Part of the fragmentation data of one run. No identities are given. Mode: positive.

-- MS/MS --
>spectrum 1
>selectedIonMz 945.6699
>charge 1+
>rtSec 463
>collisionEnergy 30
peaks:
mz 154.0864 abund 72
mz 184.0733 abund 999
mz 185.0771 abund 113
mz 302.0094 abund 144
mz 423.3248 abund 88
mz 524.3165 abund 102
mz 624.3756 abund 68
mz 671.1832 abund 80

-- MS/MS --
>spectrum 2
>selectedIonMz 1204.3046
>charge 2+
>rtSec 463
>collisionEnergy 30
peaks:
mz 184.0740 abund 999
mz 214.7767 abund 668
mz 557.1018 abund 564
mz 640.3965 abund 623

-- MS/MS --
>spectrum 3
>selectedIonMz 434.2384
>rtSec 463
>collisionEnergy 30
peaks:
mz 83.9730 abund 942
mz 108.9481 abund 973
mz 166.1854 abund 916
mz 341.1746 abund 999

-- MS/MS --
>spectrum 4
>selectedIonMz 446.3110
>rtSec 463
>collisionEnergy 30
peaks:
mz 88.1118 abund 884
mz 147.9787 abund 745
mz 182.0043 abund 745
mz 285.2531 abund 999

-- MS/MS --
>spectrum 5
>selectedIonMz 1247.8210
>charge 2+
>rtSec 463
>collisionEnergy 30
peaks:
mz 184.0734 abund 999
mz 314.0887 abund 496
mz 599.3170 abund 613

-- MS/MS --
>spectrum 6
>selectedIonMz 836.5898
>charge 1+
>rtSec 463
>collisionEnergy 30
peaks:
mz 184.0732 abund 999

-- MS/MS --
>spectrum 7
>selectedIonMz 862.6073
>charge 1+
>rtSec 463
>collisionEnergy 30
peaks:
mz 184.0731 abund 999
mz 804.5519 abund 62

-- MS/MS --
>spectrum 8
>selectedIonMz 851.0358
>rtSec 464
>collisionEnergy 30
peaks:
mz 119.0854 abund 32
mz 146.9817 abund 666
mz 184.0736 abund 36
mz 489.2365 abund 34
mz 645.4868 abund 48
mz 667.4697 abund 999
mz 668.4726 abund 509
mz 791.4620 abund 198
mz 792.4666 abund 85

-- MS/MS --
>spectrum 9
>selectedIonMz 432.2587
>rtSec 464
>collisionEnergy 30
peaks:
mz 65.7625 abund 569
mz 88.1121 abund 999
mz 91.6909 abund 555
mz 103.7729 abund 569
mz 119.0863 abund 771
mz 197.3642 abund 596
mz 250.1684 abund 623
mz 306.5544 abund 655
mz 366.5629 abund 648

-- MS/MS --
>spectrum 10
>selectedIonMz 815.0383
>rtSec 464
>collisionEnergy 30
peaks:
mz 86.0963 abund 75
mz 146.9823 abund 67
mz 170.0569 abund 87
mz 184.0731 abund 999
mz 267.2528 abund 48
mz 296.2728 abund 47
mz 542.1829 abund 50
mz 645.4847 abund 76
mz 680.5948 abund 47

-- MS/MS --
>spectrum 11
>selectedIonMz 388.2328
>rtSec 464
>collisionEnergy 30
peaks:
mz 55.7450 abund 331
mz 67.4295 abund 335
mz 88.1120 abund 999
mz 170.0079 abund 352
mz 336.8368 abund 322

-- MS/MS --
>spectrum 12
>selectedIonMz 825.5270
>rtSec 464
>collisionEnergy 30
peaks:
mz 146.9817 abund 578
mz 163.9331 abund 50
mz 184.0732 abund 999
mz 312.6681 abund 44
mz 621.4894 abund 133
mz 637.0585 abund 45
mz 643.4694 abund 901
mz 643.6053 abund 44
mz 732.3295 abund 47
mz 767.4617 abund 219

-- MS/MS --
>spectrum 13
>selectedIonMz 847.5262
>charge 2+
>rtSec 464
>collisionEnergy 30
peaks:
mz 227.3430 abund 829
mz 524.3100 abund 999

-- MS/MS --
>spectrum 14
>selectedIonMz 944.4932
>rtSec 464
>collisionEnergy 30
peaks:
mz 147.9895 abund 297
mz 184.0737 abund 550
mz 300.0150 abund 999
mz 932.5297 abund 383

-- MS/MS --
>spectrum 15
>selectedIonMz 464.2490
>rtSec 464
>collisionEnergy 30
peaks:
mz 54.9818 abund 999
mz 60.0486 abund 843
mz 309.7940 abund 844
mz 424.1522 abund 817

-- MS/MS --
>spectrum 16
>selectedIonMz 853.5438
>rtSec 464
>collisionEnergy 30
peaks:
mz 146.9824 abund 73
mz 184.0523 abund 39
mz 184.0733 abund 999
mz 620.2681 abund 32
mz 669.4790 abund 38
mz 670.4784 abund 74

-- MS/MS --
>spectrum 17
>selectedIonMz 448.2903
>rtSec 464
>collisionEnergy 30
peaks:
mz 88.1119 abund 999
mz 179.1548 abund 316
mz 222.7671 abund 361
mz 416.4503 abund 372
mz 441.4390 abund 483

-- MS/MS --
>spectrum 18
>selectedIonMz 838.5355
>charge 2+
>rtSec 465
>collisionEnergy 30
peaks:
mz 184.0731 abund 999
mz 185.0773 abund 98
mz 219.4837 abund 69
mz 445.9665 abund 61
mz 643.4705 abund 139
mz 649.5206 abund 118
mz 655.4672 abund 645
mz 667.4716 abund 172
mz 779.4603 abund 174
mz 826.5421 abund 76
mz 838.5441 abund 121
mz 970.7271 abund 60

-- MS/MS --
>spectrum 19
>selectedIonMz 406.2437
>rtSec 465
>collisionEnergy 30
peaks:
mz 51.0918 abund 931
mz 53.0667 abund 999
mz 57.5450 abund 957
mz 62.0828 abund 974

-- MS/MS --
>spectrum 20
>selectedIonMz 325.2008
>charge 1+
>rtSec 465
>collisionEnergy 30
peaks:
mz 58.0552 abund 815
mz 71.7583 abund 972
mz 97.7957 abund 939
mz 109.1007 abund 999
mz 147.5153 abund 853
mz 150.1859 abund 806

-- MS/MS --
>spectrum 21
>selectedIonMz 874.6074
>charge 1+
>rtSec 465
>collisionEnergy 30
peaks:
mz 111.2927 abund 164
mz 162.7924 abund 150
mz 184.0736 abund 999
mz 255.5122 abund 170
mz 560.9417 abund 168

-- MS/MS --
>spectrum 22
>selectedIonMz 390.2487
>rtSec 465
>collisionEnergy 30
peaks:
mz 99.0437 abund 109
mz 149.0231 abund 999
mz 163.3328 abund 118
mz 166.5584 abund 117

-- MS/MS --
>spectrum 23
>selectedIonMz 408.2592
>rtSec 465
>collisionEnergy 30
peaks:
mz 54.3454 abund 837
mz 67.6249 abund 999
mz 75.8429 abund 886

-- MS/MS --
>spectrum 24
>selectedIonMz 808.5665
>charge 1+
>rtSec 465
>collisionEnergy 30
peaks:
mz 86.0962 abund 66
mz 120.9658 abund 82
mz 164.0084 abund 113
mz 184.0523 abund 37
mz 184.0733 abund 999
mz 185.0768 abund 334
mz 186.0780 abund 281
mz 187.0814 abund 61
mz 667.4697 abund 227
mz 668.4640 abund 44

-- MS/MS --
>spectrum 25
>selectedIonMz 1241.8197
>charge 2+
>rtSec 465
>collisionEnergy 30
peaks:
mz 184.0741 abund 999
mz 219.5732 abund 361
mz 227.7180 abund 325
mz 340.2312 abund 398
mz 543.4381 abund 407
mz 643.4789 abund 493
mz 644.4707 abund 519
mz 718.4670 abund 363
mz 768.4847 abund 349
mz 2009.5898 abund 412

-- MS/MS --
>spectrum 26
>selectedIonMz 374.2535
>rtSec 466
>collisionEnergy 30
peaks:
mz 50.7669 abund 726
mz 88.1123 abund 999
mz 125.5493 abund 854
mz 142.5493 abund 689
mz 323.2793 abund 813

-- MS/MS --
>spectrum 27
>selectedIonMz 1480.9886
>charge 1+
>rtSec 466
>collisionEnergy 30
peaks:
mz 182.2142 abund 107
mz 184.0395 abund 83
mz 184.0731 abund 999
mz 494.0819 abund 99
mz 685.2635 abund 106
mz 758.8040 abund 112

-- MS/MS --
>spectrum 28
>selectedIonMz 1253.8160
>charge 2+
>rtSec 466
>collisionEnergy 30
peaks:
mz 184.0724 abund 999
mz 1039.7285 abund 795
mz 1301.1699 abund 983
mz 1397.6187 abund 981

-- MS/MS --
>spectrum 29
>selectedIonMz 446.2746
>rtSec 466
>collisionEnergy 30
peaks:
mz 57.0164 abund 390
mz 88.1120 abund 999
mz 135.0446 abund 389
mz 319.0701 abund 492

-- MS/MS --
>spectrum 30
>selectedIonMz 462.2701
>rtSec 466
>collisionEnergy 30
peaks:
mz 82.0067 abund 456
mz 88.1118 abund 999
mz 153.0407 abund 416
mz 176.8094 abund 466
mz 296.3378 abund 505
mz 351.7957 abund 472

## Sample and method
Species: Caenorhabditis elegans
Instrument: Thermo Orbitrap ID-X Tribrid
Study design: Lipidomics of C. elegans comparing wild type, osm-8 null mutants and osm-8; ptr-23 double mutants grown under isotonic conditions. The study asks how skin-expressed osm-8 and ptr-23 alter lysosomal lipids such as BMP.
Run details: genotype: wild type; material: whole worms (day 1 adults); method: positive mode lipidomics, C18; medium: NGM plates with OP50, 51 mM NaCl; time: day 1 adult
Study: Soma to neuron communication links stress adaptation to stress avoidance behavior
